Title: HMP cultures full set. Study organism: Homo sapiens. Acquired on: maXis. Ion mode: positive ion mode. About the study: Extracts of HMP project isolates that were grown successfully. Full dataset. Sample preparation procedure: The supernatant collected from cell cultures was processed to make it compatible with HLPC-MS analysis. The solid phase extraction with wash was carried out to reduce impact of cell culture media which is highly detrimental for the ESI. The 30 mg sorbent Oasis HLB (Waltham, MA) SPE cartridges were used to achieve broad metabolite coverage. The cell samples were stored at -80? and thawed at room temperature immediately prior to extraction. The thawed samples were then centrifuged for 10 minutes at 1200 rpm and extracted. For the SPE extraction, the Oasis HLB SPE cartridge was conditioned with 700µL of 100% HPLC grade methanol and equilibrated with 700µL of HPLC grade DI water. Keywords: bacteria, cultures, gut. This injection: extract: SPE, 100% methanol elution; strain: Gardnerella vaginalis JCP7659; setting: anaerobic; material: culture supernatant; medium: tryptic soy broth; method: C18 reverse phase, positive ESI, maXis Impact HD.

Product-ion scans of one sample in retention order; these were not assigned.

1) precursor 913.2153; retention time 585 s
# s above 40% of base peak
911.2192, 913.2135
# m 10-40%
431.0878, 430.0894, 357.0701, 239.0950, 355.0717, 429.0905, 432.0878, 358.0664, 909.2538, 241.0917, 356.0725, 300.0605, 910.2583, 299.0630, 225.0421
# w below 10%
301.0576, 240.0992, 227.0395, 167.0546, 221.0848

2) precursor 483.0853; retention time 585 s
# s above 40% of base peak
149.0445, 147.0659, 91.0566, 167.0587, 279.0703, 339.0466, 324.9858
# m 10-40%
150.0490, 457.9957, 299.0652, 444.9521, 283.0312, 151.0426, 360.9307, 310.9756, 384.9195, 314.9266, 382.9728, 75.0420, 150.0691, 168.0569, 328.9619

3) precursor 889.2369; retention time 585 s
# s above 40% of base peak
355.0705, 299.0644, 429.0882, 359.0328, 239.0933
# m 10-40%
225.0482, 356.0635, 430.0899, 149.0436, 167.0543, 240.1011, 285.0113, 266.9993, 360.0247, 357.0711, 147.0653, 431.0897, 344.9799, 300.0604, 301.0710, 503.1018, 281.0521

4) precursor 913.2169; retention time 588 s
# s above 40% of base peak
911.2186, 913.2188
# m 10-40%
357.0692, 430.0887, 431.0880, 432.0917, 429.0886, 239.0964, 355.0683, 356.0691, 299.0592, 225.0438, 433.0899
# w below 10%
241.0939, 300.0668, 909.2559, 149.0419, 358.0690, 240.0955, 167.0552, 301.0510, 295.1013

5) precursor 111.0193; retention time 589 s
# s above 40% of base peak
97.0088, 88.0038
# m 10-40%
89.0051, 106.0130, 78.9981
# w below 10%
100.0123, 83.9975, 84.0559, 98.0062, 93.0452, 87.0047

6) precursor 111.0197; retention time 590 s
# s above 40% of base peak
97.0094, 88.0048
# m 10-40%
106.0147, 98.0058, 79.0019, 87.0051, 83.9952, 109.0172
# w below 10%
82.9994, 89.0030, 101.0082, 96.0104, 107.0130

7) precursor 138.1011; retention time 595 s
# s above 40% of base peak
138.1016
# m 10-40%
95.0595, 122.0744
# w below 10%
80.9295, 99.0875, 121.0986, 96.8931, 98.0619

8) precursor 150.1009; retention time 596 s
# s above 40% of base peak
150.1033
# m 10-40%
110.0835, 80.9508, 110.0678, 121.0759
# w below 10%
108.8954, 116.9688, 134.0504, 134.0774, 108.0612, 112.0612, 122.0837, 133.0776, 91.0253

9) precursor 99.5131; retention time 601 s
# s above 40% of base peak
97.0108, 88.0051
# m 10-40%
87.0053, 89.0030, 98.0068, 96.0102
# w below 10%
78.9996, 79.9977, 77.9996, 74.9373, 83.9974, 92.9478, 90.9485, 97.1098

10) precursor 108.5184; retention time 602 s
# s above 40% of base peak
87.0046, 96.0103
# m 10-40%
77.9998, 95.0133, 97.0094
# w below 10%
86.0069, 99.9488, 105.0142, 77.0027, 88.0057, 82.9977, 90.9479, 79.0023, 99.0117, 100.0122, 106.0221, 88.9536
